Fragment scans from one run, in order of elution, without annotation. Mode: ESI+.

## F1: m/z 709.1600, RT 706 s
708.0861, 100 | 709.0335, 79

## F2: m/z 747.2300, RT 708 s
355.1472, 14 | 421.4764, 44 | 432.1595, 19 | 433.0175, 28 | 493.5150, 100 | 547.0611, 53 |
548.4858, 51 | 552.8380, 26 | 557.9941, 16 | 674.1636, 46 | 679.5005, 14 | 686.5850, 17 |
689.9274, 27 | 729.4205, 68

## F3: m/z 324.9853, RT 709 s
137.1358, 14 | 175.1335, 19 | 195.8210, 16 | 209.1542, 100 | 212.9423, 13 | 214.9973, 19 |
241.0468, 17 | 266.8532, 22 | 278.2898, 26 | 279.1319, 13 | 283.2266, 21 | 286.9119, 16 |
289.1197, 16 | 307.2419, 99

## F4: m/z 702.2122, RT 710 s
149.0450, 10 | 207.0321, 6 | 223.0634, 34 | 225.0439, 7 | 266.9985, 19 | 281.0505, 26 |
285.0103, 19 | 297.0817, 6 | 299.0624, 19 | 341.0185, 32 | 355.0695, 100 | 359.0278, 18 |
429.0894, 16 | 441.9958, 5

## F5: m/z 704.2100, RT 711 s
225.0746, 16 | 298.2686, 18 | 355.0972, 32 | 357.0694, 33 | 371.1920, 40 | 372.2089, 22 |
373.1421, 49 | 429.1653, 28 | 430.0312, 47 | 431.1050, 80 | 445.1767, 47 | 446.1725, 31 |
447.1757, 75 | 669.0833, 100

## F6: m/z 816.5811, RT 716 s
101.0594, 10 | 111.0438, 24 | 129.0545, 23 | 147.0650, 3 | 197.1171, 8 | 215.1276, 58 |
327.2526, 100 | 429.2479, 26 | 541.3724, 22 | 557.2957, 3

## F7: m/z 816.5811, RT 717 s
327.1832, 34 | 429.1445, 7 | 541.2800, 55 | 557.1880, 37 | 559.2361, 6 | 651.2922, 6 |
669.2192, 28 | 687.2897, 16 | 799.3488, 100

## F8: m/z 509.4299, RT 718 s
154.0719, 28 | 356.2789, 100 | 357.3394, 3 | 460.2041, 9 | 478.3478, 29

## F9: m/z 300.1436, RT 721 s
161.1270, 17 | 178.0141, 9 | 199.1216, 8 | 200.0759, 11 | 240.2095, 25 | 240.9572, 20 |
257.9845, 25 | 271.0736, 20 | 282.2397, 100 | 283.2796, 99 | 284.1025, 6

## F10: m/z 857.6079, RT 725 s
353.7959, 51 | 429.1693, 35 | 562.2639, 50 | 574.8963, 39 | 693.3234, 37 | 714.7894, 41 |
722.0742, 72 | 741.7717, 70 | 770.3798, 40 | 772.1647, 72 | 799.5823, 100 | 820.9436, 67 |
822.5632, 52 | 838.8343, 53

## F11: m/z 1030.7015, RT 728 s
101.0595, 13 | 111.0439, 35 | 129.0546, 30 | 179.1064, 6 | 197.1172, 17 | 215.1277, 88 |
283.1899, 8 | 327.2528, 100 | 411.2375, 6 | 429.2481, 53 | 541.3729, 30 | 557.2959, 7 |
643.3686, 6 | 755.4940, 7

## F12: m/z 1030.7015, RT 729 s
327.1345, 34 | 429.1065, 22 | 541.2426, 72 | 557.1665, 25 | 643.3232, 20 | 669.3705, 11 |
753.2776, 5 | 755.3375, 100 | 771.2432, 57 | 773.3185, 8 | 865.2855, 22 | 883.3562, 46 |
901.3348, 7 | 1013.3823, 44

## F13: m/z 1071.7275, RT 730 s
265.1851, 55 | 347.2690, 45 | 541.4900, 24 | 771.3837, 61 | 883.3152, 40 | 926.4302, 69 |
935.6951, 66 | 976.6595, 41 | 986.2347, 25 | 987.0862, 40 | 989.5422, 100 | 1011.1870, 26 |
1028.9456, 31 | 1054.2443, 31

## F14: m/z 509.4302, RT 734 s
123.0387, 3 | 154.0793, 31 | 356.2237, 100 | 357.2953, 4 | 478.3362, 32

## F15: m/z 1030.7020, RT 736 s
101.0595, 13 | 111.0439, 33 | 129.0546, 26 | 179.1064, 5 | 197.1172, 17 | 215.1277, 89 |
283.1900, 7 | 327.2528, 100 | 411.2369, 6 | 429.2480, 54 | 541.3727, 33 | 557.2948, 7 |
643.3682, 8 | 755.4937, 8

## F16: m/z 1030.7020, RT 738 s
327.2310, 36 | 429.2432, 21 | 541.3471, 83 | 557.2803, 29 | 643.4337, 19 | 669.4055, 14 |
753.4525, 7 | 755.4687, 100 | 771.3638, 61 | 773.4771, 10 | 865.4578, 24 | 883.5029, 46 |
901.5524, 8 | 1013.5500, 47

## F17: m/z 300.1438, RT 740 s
101.0192, 4 | 108.0448, 5 | 143.1668, 5 | 193.8936, 9 | 199.1189, 16 | 205.1525, 7 |
212.2558, 6 | 239.9283, 6 | 240.9817, 12 | 243.1902, 4 | 244.1783, 6 | 272.3016, 4 |
282.3484, 4 | 283.1680, 100

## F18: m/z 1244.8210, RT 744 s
101.0594, 16 | 111.0438, 39 | 129.0545, 30 | 179.1065, 8 | 197.1171, 20 | 215.1276, 100 |
283.1900, 12 | 327.2527, 80 | 411.2373, 9 | 429.2480, 62 | 541.3725, 31 | 557.2950, 8 |
643.3682, 13 | 755.4945, 10

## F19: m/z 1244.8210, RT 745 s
327.1602, 25 | 429.1346, 21 | 541.2473, 49 | 557.1840, 14 | 643.2774, 26 | 755.3862, 94 |
771.2882, 41 | 857.3708, 23 | 883.4587, 24 | 969.4645, 100 | 985.3627, 42 | 1079.4901, 21 |
1097.4695, 39 | 1227.6083, 19

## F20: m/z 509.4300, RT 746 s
154.1002, 26 | 356.2654, 100 | 357.2720, 6 | 478.3572, 27 | 479.3880, 3

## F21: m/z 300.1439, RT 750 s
82.9926, 7 | 99.0973, 15 | 132.1066, 5 | 170.0828, 9 | 187.1972, 13 | 198.8111, 24 |
200.1839, 24 | 213.9955, 10 | 214.9187, 66 | 218.9389, 23 | 242.0766, 7 | 282.2195, 34 |
283.1276, 63 | 300.1395, 100

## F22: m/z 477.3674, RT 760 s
209.0674, 16 | 283.2924, 13 | 285.0400, 25 | 340.9281, 18 | 391.9574, 12 | 392.8321, 23 |
403.1570, 17 | 409.3133, 12 | 419.3012, 49 | 437.3901, 15 | 441.0213, 18 | 447.0721, 13 |
459.4124, 78 | 460.2179, 100

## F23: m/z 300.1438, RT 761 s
193.9677, 7 | 198.1324, 6 | 200.0474, 26 | 214.8480, 7 | 219.0147, 6 | 229.2809, 9 |
240.1628, 13 | 242.2335, 15 | 245.2778, 7 | 258.2603, 6 | 258.8806, 15 | 265.9785, 17 |
268.1993, 12 | 283.1741, 100

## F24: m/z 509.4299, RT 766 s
154.0606, 23 | 356.1698, 100 | 357.2031, 6 | 478.3579, 27 | 491.3773, 5 | 492.4681, 6

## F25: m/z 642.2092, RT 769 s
90.0279, 5 | 116.0777, 4 | 149.0450, 8 | 223.0630, 16 | 237.0789, 53 | 266.9996, 11 |
267.0438, 5 | 281.0505, 28 | 285.0092, 12 | 299.0624, 12 | 341.0189, 21 | 355.0693, 100 |
359.0273, 8 | 587.9295, 5

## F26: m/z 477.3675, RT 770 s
244.9236, 11 | 313.0984, 11 | 356.4406, 14 | 392.9193, 11 | 394.8830, 11 | 403.0339, 12 |
416.9901, 12 | 418.1712, 16 | 419.1295, 27 | 421.2730, 14 | 435.2109, 9 | 441.7374, 23 |
459.1684, 53 | 460.2002, 100

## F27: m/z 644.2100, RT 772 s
223.0092, 11 | 224.9626, 8 | 354.9945, 24 | 356.0309, 16 | 357.0376, 33 | 371.0781, 22 |
372.1323, 14 | 373.0003, 39 | 445.0320, 8 | 447.0692, 29 | 578.9066, 10 | 594.2649, 14 |
595.0780, 100 | 609.0862, 17

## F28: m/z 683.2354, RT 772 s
358.3610, 20 | 425.2460, 25 | 547.8358, 24 | 595.0234, 100 | 595.8177, 20 | 597.9932, 22 |
599.1053, 78 | 600.8465, 32 | 611.0001, 14 | 623.1125, 21 | 625.0539, 15 | 645.4811, 15 |
647.2547, 16 | 665.5671, 23

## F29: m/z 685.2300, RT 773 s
252.2803, 10 | 263.7730, 12 | 431.2194, 9 | 461.0189, 14 | 565.5194, 9 | 569.3884, 18 |
599.9486, 33 | 602.7750, 10 | 624.8218, 23 | 627.2627, 18 | 638.4622, 8 | 639.4753, 13 |
650.2145, 10 | 668.4066, 100

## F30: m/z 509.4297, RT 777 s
154.1207, 27 | 356.2365, 100 | 478.3120, 27 | 492.3950, 7

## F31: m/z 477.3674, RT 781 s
123.0004, 20 | 336.7285, 28 | 390.8441, 23 | 392.0601, 18 | 393.0752, 28 | 419.2944, 28 |
435.3663, 14 | 441.2673, 16 | 442.1224, 19 | 459.2963, 64 | 460.2445, 100 | 461.2900, 20 |
470.0769, 17 | 477.3708, 57

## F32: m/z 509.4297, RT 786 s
123.0901, 3 | 154.0986, 27 | 356.2401, 100 | 357.2369, 4 | 478.4470, 29 | 479.4531, 4 |
491.3155, 6 | 492.3709, 6

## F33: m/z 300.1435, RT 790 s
123.9694, 44 | 200.1994, 85 | 214.0950, 17 | 215.0099, 31 | 216.1172, 25 | 226.2046, 91 |
227.0817, 46 | 236.2568, 14 | 240.2771, 53 | 241.2563, 26 | 243.1061, 24 | 258.0690, 14 |
282.2929, 100 | 283.1922, 94

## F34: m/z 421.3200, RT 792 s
71.0680, 17 | 85.0665, 52 | 127.0783, 100 | 128.0498, 73 | 129.0220, 21 | 148.9752, 26 |
149.9871, 14 | 151.0258, 10 | 275.2066, 26 | 276.2281, 78 | 277.1401, 70 | 293.3291, 17 |
294.2347, 37 | 295.1984, 61

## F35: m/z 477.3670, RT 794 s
193.1466, 11 | 222.9425, 10 | 271.0098, 17 | 337.1104, 12 | 357.7042, 13 | 359.3321, 12 |
386.3022, 15 | 391.8492, 13 | 408.3046, 12 | 415.5050, 14 | 417.3164, 15 | 418.2409, 12 |
459.4520, 53 | 460.2604, 100

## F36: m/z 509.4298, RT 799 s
123.0331, 3 | 154.1413, 28 | 356.2426, 100 | 357.2420, 6 | 478.3965, 32 | 491.1922, 3 |
492.4021, 3

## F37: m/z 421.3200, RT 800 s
85.0623, 48 | 86.0538, 19 | 127.0519, 100 | 128.0871, 68 | 129.0653, 15 | 148.9419, 20 |
150.0529, 15 | 150.9638, 12 | 275.1574, 39 | 276.1904, 87 | 277.1497, 87 | 293.2816, 11 |
294.1855, 41 | 295.2608, 56

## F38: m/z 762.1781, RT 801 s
147.0653, 27 | 149.0449, 48 | 221.0838, 33 | 225.0430, 7 | 239.0945, 6 | 281.0496, 7 |
355.0653, 7 | 366.2938, 6 | 400.9838, 20 | 418.9946, 8 | 460.9517, 27 | 534.9701, 100 |
680.2785, 6 | 741.4429, 6

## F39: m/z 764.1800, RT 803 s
112.8588, 13 | 147.0654, 34 | 149.0451, 56 | 221.0843, 20 | 223.0800, 10 | 242.2516, 10 |
351.8594, 10 | 402.9805, 15 | 415.9218, 10 | 462.9464, 20 | 534.9675, 12 | 535.9690, 20 |
536.9692, 100 | 746.4191, 11

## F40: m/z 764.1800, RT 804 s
624.9724, 3 | 712.4787, 5 | 713.0942, 44 | 728.8859, 100

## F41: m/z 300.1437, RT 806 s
86.0935, 8 | 150.9843, 5 | 169.9371, 14 | 183.2301, 9 | 185.0469, 19 | 208.1147, 11 |
215.1732, 17 | 218.2758, 6 | 240.1081, 33 | 241.2901, 35 | 244.0217, 63 | 261.8352, 6 |
282.2970, 24 | 283.1863, 100

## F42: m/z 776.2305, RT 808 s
149.0446, 11 | 221.0839, 4 | 223.0634, 24 | 225.0432, 6 | 266.9989, 15 | 281.0507, 41 |
285.0095, 17 | 299.0611, 17 | 341.0174, 41 | 355.0694, 100 | 359.0278, 19 | 371.1013, 6 |
415.0343, 5 | 429.0884, 10

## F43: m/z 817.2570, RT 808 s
327.2376, 64 | 328.2280, 19 | 361.0801, 8 | 541.2948, 59 | 542.2645, 27 | 557.2290, 33 |
558.3081, 18 | 564.9487, 10 | 670.4523, 59 | 701.0187, 9 | 715.9673, 13 | 755.2228, 11 |
799.5444, 100 | 800.5551, 92

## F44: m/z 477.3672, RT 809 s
231.9587, 19 | 252.1537, 20 | 285.2043, 26 | 335.0468, 26 | 337.1757, 100 | 346.3916, 27 |
358.2402, 20 | 418.7990, 20 | 433.9728, 18 | 436.9656, 19 | 447.1593, 20 | 459.4530, 84 |
460.3732, 48 | 469.4586, 21

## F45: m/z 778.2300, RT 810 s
149.0449, 19 | 223.0638, 35 | 266.9989, 26 | 281.0518, 39 | 282.0507, 15 | 285.0091, 20 |
299.0596, 17 | 341.0193, 34 | 342.0179, 18 | 343.0155, 30 | 355.0693, 100 | 356.0708, 52 |
357.0676, 84 | 431.0814, 18

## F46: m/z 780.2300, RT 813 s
281.0976, 11 | 282.0782, 10 | 283.0378, 14 | 357.0258, 12 | 372.1102, 12 | 373.1327, 14 |
431.1904, 21 | 432.1353, 10 | 433.0087, 11 | 447.0909, 13 | 505.0964, 26 | 506.1284, 20 |
507.0762, 32 | 744.9427, 100

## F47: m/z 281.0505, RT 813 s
74.0620, 15 | 96.9114, 19 | 123.0467, 24 | 137.1739, 75 | 167.9456, 50 | 175.2144, 25 |
204.9089, 51 | 205.9462, 56 | 207.1710, 100 | 221.1078, 21 | 222.1753, 38 | 224.0974, 39 |
239.2767, 98 | 268.0300, 19

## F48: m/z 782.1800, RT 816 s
746.9623, 100

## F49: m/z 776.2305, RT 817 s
149.0447, 13 | 207.0325, 5 | 223.0635, 24 | 225.0424, 8 | 266.9988, 19 | 281.0509, 39 |
285.0093, 19 | 299.0616, 19 | 341.0173, 44 | 355.0694, 100 | 359.0282, 21 | 371.1004, 6 |
415.0369, 6 | 429.0888, 10

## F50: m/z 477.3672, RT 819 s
136.9885, 9 | 285.0223, 17 | 337.2277, 75 | 338.1013, 13 | 361.1200, 7 | 391.9746, 10 |
392.9810, 14 | 417.1187, 23 | 418.1074, 19 | 419.1236, 15 | 419.7907, 7 | 433.1035, 8 |
434.9770, 8 | 460.1203, 100

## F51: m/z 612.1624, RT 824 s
147.0656, 5 | 149.0448, 10 | 207.0324, 8 | 223.0637, 56 | 225.0428, 11 | 266.9989, 6 |
281.0511, 81 | 285.0096, 7 | 297.0824, 10 | 299.0614, 40 | 355.0695, 100 | 400.9848, 5 |
475.0037, 4

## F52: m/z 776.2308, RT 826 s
149.0443, 10 | 223.0633, 20 | 225.0411, 6 | 266.9979, 17 | 281.0510, 37 | 285.0102, 19 |
299.0614, 14 | 341.0175, 35 | 355.0695, 100 | 359.0302, 17 | 365.9227, 5 | 371.1039, 9 |
429.0860, 6 | 544.3116, 5

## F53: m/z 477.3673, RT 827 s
197.0593, 14 | 213.0657, 11 | 335.1858, 11 | 337.0796, 100 | 357.1979, 24 | 375.0197, 12 |
387.1652, 25 | 392.7961, 15 | 413.1614, 11 | 418.3058, 10 | 419.3927, 35 | 459.4795, 59 |
460.3161, 83 | 461.2910, 18

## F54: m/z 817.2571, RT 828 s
314.2776, 17 | 327.2445, 13 | 328.2930, 36 | 541.4128, 25 | 542.3889, 81 | 557.4118, 14 |
558.3544, 26 | 670.3947, 50 | 688.4784, 17 | 715.9922, 15 | 758.7822, 23 | 798.7867, 27 |
799.5966, 61 | 800.5232, 100

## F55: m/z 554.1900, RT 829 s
221.0497, 5 | 223.1934, 3 | 357.0462, 5 | 371.0290, 40 | 372.0412, 28 | 373.0197, 100 |
445.0948, 7 | 446.0752, 8 | 447.0101, 61

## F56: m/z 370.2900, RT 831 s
82.0756, 3 | 95.1055, 4 | 98.0263, 18 | 123.0166, 92 | 124.0735, 10 | 154.0919, 37 |
161.9573, 3 | 190.1085, 4 | 199.1448, 23 | 217.1906, 6 | 288.2975, 5 | 339.1666, 20 |
352.3029, 7 | 354.9818, 100

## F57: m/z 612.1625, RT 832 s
147.0655, 53 | 149.0447, 100 | 167.0553, 9 | 221.0841, 15 | 223.0636, 32 | 225.0429, 8 |
281.0509, 49 | 299.0612, 22 | 341.0173, 16 | 355.0695, 53 | 400.9841, 49 | 418.9943, 10 |
458.9715, 10 | 475.0033, 38

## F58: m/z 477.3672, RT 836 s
268.2606, 14 | 337.2090, 100 | 338.2278, 16 | 357.2859, 15 | 360.9538, 20 | 393.2163, 19 |
403.1054, 22 | 409.2834, 24 | 418.9909, 46 | 421.0398, 14 | 441.8868, 13 | 459.4273, 60 |
460.3372, 90 | 461.0131, 33

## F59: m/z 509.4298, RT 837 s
123.0461, 3 | 154.1415, 33 | 356.2192, 100 | 357.3464, 5 | 478.4159, 25 | 491.3909, 3

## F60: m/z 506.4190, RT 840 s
275.0812, 6 | 418.4203, 11 | 419.2150, 100 | 445.9979, 3 | 471.2490, 6 | 488.4352, 4 |
489.2935, 4 | 497.8477, 6 | 506.4155, 15

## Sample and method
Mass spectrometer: LTQ Velos ETD
Run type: blank
Method: LC-MS/MS lipidomics positive mode
Title: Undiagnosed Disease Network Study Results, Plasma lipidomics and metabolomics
